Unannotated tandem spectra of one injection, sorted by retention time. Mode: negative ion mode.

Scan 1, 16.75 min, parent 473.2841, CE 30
59.014=287, 87.009=116, 177.827=62, 196.216=68, 473.283=999

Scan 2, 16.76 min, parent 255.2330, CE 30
59.014=5, 87.009=6, 255.233=999

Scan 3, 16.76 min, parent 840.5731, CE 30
95.931=47, 143.166=51, 267.233=464, 281.248=75, 283.265=373, 295.264=999, 311.297=159, 317.789=49, 758.572=357, 759.581=59

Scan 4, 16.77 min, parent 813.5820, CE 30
281.209=37, 281.249=999, 282.252=681, 283.257=28, 448.319=34, 466.332=67, 467.335=83, 730.569=28, 731.580=447, 732.577=22

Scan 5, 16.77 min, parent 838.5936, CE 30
88.543=361, 192.816=335, 205.737=365, 207.551=339, 281.249=999, 756.587=534

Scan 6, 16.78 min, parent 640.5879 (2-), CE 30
171.084=23, 173.025=29, 178.744=21, 193.244=21, 309.314=32, 355.321=189, 358.050=33, 398.365=141, 410.363=71, 504.556=25, 543.057=34, 640.589=999, 1104.678=26

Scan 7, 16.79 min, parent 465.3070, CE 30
59.014=999, 61.989=126, 86.833=89, 88.463=100, 88.580=96, 108.690=117, 125.491=108, 157.679=98, 405.290=213

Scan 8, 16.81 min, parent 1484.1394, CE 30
281.209=35, 281.249=999, 282.253=48, 448.322=54, 466.330=84, 730.576=429, 731.582=40, 1484.146=55

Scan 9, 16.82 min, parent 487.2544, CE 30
59.014=999, 113.061=400

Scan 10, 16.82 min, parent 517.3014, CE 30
59.014=999, 61.988=380, 77.958=370, 82.103=297, 137.861=299

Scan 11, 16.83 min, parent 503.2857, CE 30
59.014=999, 97.066=385, 113.061=321, 299.987=335

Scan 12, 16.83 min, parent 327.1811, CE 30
56.971=436, 59.014=999, 113.061=736, 178.833=455

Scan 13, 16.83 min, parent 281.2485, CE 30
237.187=5, 281.249=999

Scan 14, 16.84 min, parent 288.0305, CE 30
59.014=999, 185.963=43, 203.973=110, 227.973=158, 228.981=42

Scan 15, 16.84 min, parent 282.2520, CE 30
67.657=71, 103.249=73, 166.135=79, 282.252=999

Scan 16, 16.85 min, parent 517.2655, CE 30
59.014=999, 113.979=432, 124.928=462, 150.043=480, 462.777=596, 463.785=498

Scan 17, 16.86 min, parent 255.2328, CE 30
87.009=6, 255.233=999

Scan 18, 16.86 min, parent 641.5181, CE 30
94.997=999, 95.982=898, 184.181=907, 221.113=947, 232.270=959

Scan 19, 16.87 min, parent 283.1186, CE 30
239.166=999

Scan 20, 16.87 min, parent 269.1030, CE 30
169.056=999

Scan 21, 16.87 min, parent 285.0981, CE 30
57.035=246, 59.014=999, 74.020=194, 87.009=230

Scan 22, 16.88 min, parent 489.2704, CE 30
59.014=999, 87.009=748, 97.066=722, 143.072=526

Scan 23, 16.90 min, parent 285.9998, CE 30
59.014=999, 69.719=193, 76.534=154, 83.778=155, 85.615=153, 186.489=159, 237.605=152, 250.330=167, 256.416=153

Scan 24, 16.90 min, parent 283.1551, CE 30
283.156=10, 283.198=10, 283.264=999

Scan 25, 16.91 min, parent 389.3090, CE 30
59.014=999, 76.108=29, 87.009=30, 118.088=28

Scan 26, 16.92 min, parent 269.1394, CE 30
61.997=923, 269.141=999

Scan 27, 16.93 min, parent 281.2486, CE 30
281.141=8, 281.183=9, 281.249=999, 281.330=7

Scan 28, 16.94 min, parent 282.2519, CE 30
50.771=75, 53.871=86, 57.447=91, 65.783=80, 98.522=76, 125.288=83, 201.027=139, 210.053=88, 282.252=999

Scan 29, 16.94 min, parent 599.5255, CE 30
173.770=979, 190.115=999

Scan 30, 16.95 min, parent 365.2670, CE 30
59.014=134, 81.006=128, 168.989=129, 283.265=999, 365.267=127

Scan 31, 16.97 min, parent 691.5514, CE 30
84.283=819, 100.934=929, 134.068=999, 156.549=940, 194.802=974

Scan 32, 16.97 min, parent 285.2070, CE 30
59.014=999, 82.939=182, 121.029=535, 175.983=188, 285.209=896

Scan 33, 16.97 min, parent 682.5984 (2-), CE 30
158.976=24, 164.203=22, 380.355=34, 399.513=26, 549.933=24, 574.558=34, 622.578=999, 623.585=141

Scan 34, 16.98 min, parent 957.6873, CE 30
141.017=999, 168.042=220, 588.500=209, 801.653=445

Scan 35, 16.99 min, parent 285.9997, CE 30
55.533=216, 59.014=999, 80.612=227, 94.475=212, 117.233=213, 269.702=233

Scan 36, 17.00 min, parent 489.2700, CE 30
59.014=999, 61.988=500, 87.008=462, 89.966=426, 112.091=426

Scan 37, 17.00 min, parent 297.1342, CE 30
54.069=948, 297.137=999

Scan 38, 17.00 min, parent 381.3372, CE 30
61.989=257, 99.107=232, 103.914=286, 217.003=655, 381.338=999

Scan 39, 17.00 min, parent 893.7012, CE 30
111.119=390, 281.251=999, 295.265=397, 425.467=367, 537.015=439, 730.585=829

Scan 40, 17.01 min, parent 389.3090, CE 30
57.035=30, 59.014=999, 60.263=26, 101.145=24, 109.501=25, 122.116=25

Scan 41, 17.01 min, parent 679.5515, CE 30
76.266=929, 83.789=795, 89.528=855, 179.398=827, 278.052=976, 470.112=937, 507.894=999

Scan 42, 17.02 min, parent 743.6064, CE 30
102.952=83, 140.013=166, 186.100=97, 203.225=69, 281.248=999, 282.252=616, 295.265=164, 296.269=110, 326.253=81, 564.291=82, 670.978=77, 743.602=546

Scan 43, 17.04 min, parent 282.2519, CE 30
52.667=72, 69.988=61, 81.852=73, 102.751=59, 205.426=73, 250.825=69, 282.252=999

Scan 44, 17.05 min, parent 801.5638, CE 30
168.044=999, 269.251=289, 524.836=290

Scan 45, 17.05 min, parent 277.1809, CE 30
59.014=665, 212.958=191, 217.109=289, 277.183=999

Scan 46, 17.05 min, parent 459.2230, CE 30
51.993=375, 59.014=999, 78.030=366, 89.077=313, 459.228=525

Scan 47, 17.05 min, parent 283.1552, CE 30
201.025=999, 283.157=590

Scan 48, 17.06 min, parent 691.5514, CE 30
103.209=731, 146.698=769, 158.276=839, 158.976=999, 167.187=750

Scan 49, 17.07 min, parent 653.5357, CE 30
100.934=999, 158.976=868, 412.382=572, 586.410=441

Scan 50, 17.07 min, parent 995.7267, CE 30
268.753=27, 289.079=29, 995.725=999

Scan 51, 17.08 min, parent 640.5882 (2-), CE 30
226.021=109, 360.452=116, 384.929=135, 543.059=248, 580.567=999, 581.568=233, 640.589=168

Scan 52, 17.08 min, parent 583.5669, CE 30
61.988=999, 93.892=513, 149.134=458, 193.048=559

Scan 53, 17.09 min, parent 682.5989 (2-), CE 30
180.321=76, 256.480=75, 367.060=88, 397.976=81, 622.578=999, 623.583=159, 669.207=75, 990.292=92

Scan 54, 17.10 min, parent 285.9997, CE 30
59.014=999, 90.912=209, 174.001=201, 280.073=205

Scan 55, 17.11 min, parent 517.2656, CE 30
59.014=999, 61.988=987, 113.061=798, 114.898=695, 239.908=620, 278.087=641, 402.680=652

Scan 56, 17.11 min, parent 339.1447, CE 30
106.475=999

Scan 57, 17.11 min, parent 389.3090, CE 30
59.014=999, 80.382=28, 87.009=45, 99.385=27, 115.247=27, 148.326=29, 253.503=24

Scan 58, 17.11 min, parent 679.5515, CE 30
128.171=944, 188.661=927, 419.557=939, 611.430=999

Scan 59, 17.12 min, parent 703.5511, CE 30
108.835=999, 128.480=864

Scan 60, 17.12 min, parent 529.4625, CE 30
59.014=139, 61.989=81, 395.406=99, 529.463=999

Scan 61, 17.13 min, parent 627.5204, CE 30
81.929=961, 88.039=917, 115.031=967, 150.904=999, 163.003=920

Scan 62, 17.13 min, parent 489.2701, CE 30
59.014=999, 61.988=397, 143.935=358, 198.210=434, 207.838=391

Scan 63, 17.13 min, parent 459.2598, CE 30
59.014=999, 126.828=279, 166.015=286, 341.381=284

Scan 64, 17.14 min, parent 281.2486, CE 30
281.141=7, 281.183=11, 281.249=999, 281.330=7

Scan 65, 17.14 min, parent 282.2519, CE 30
84.972=80, 201.025=81, 266.049=76, 282.252=999

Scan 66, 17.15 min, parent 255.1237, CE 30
234.871=696, 255.124=999

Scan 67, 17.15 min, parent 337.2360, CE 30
84.227=338, 141.705=262, 174.847=290, 255.233=999, 275.516=251

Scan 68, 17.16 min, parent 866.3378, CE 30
100.934=999, 158.976=501, 195.831=103, 477.372=129

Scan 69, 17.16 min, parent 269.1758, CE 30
59.014=518, 269.177=999

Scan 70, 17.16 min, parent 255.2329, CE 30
173.046=7, 255.233=999

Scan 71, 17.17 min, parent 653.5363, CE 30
223.207=54, 249.223=62, 250.227=39, 308.305=36, 326.316=39, 350.342=194, 351.346=188, 366.339=39, 545.549=33, 561.544=61, 563.561=100, 592.563=183, 593.571=999, 594.576=55

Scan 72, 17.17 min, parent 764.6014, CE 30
90.535=32, 141.017=999, 166.690=32, 287.808=34

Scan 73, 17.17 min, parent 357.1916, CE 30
59.014=999, 92.901=358, 162.856=389, 233.281=309, 357.189=578

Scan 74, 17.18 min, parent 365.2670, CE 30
59.014=247, 283.265=999, 347.662=179, 361.375=185

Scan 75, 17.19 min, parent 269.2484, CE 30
232.024=89, 269.250=999

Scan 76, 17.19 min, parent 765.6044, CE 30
135.375=32, 141.017=999, 142.021=117

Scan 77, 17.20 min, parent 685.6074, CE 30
253.219=68, 340.333=33, 381.356=26, 382.367=80, 383.373=111, 394.369=29, 395.373=63, 577.566=26, 589.575=33, 607.581=33, 623.581=59, 624.585=125, 625.591=999, 626.600=49

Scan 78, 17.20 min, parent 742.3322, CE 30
140.012=21, 281.249=999, 281.279=24, 295.264=319, 460.320=39, 464.315=28, 478.330=80

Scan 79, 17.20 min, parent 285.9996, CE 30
59.014=999, 68.066=164, 256.269=170, 272.883=169

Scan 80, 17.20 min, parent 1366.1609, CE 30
281.248=999, 282.252=267, 295.265=259, 296.269=80, 364.321=25, 460.321=37, 464.312=36, 478.333=70, 479.335=53, 742.578=312, 743.579=322, 744.590=41

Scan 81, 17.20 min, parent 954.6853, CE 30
141.017=999, 481.563=458

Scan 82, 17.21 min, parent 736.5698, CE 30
112.986=999

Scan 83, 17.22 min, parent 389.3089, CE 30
59.014=999, 63.246=29, 63.782=30, 86.144=28, 94.141=28, 112.585=29, 133.147=29

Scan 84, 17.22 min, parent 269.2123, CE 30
62.936=159, 162.195=162, 258.890=173, 269.213=999

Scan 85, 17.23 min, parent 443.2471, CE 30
50.079=164, 59.014=633, 121.867=148, 129.944=156, 176.025=162, 297.816=158, 359.155=999, 427.213=731

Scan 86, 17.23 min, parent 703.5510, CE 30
78.919=999, 80.917=825

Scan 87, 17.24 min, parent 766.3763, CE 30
141.017=999, 142.021=154, 143.023=62, 143.035=224, 143.072=55, 466.974=44, 532.985=47

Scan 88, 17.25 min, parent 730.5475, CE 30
88.119=47, 267.234=64, 281.249=999, 282.254=107, 448.320=70, 466.333=49, 493.750=60

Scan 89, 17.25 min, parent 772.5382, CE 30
140.012=50, 148.953=354, 196.038=29, 253.218=324, 267.232=121, 281.249=999, 282.254=59, 295.265=55, 309.280=31, 311.296=298, 339.326=111, 508.340=29

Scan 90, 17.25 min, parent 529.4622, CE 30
61.988=108, 69.882=92, 177.830=86, 205.012=104, 450.303=94, 529.462=999

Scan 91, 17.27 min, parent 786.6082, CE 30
94.069=430, 122.110=447, 168.043=999, 409.742=520, 607.307=604, 767.567=531

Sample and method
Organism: Caenorhabditis elegans
Instrument: Thermo Orbitrap ID-X Tribrid
Run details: material: whole worms (day 1 adults); medium: NGM plates with OP50, 51 mM NaCl; genotype: osm-8(dr170) mutant; time: day 1 adult; method: negative mode lipidomics, C18; chromatography: Reversed phase; Thermo Accucore Vanquish C18+ UHPLC (100 x 2.1mm, 1.5um)
Dataset: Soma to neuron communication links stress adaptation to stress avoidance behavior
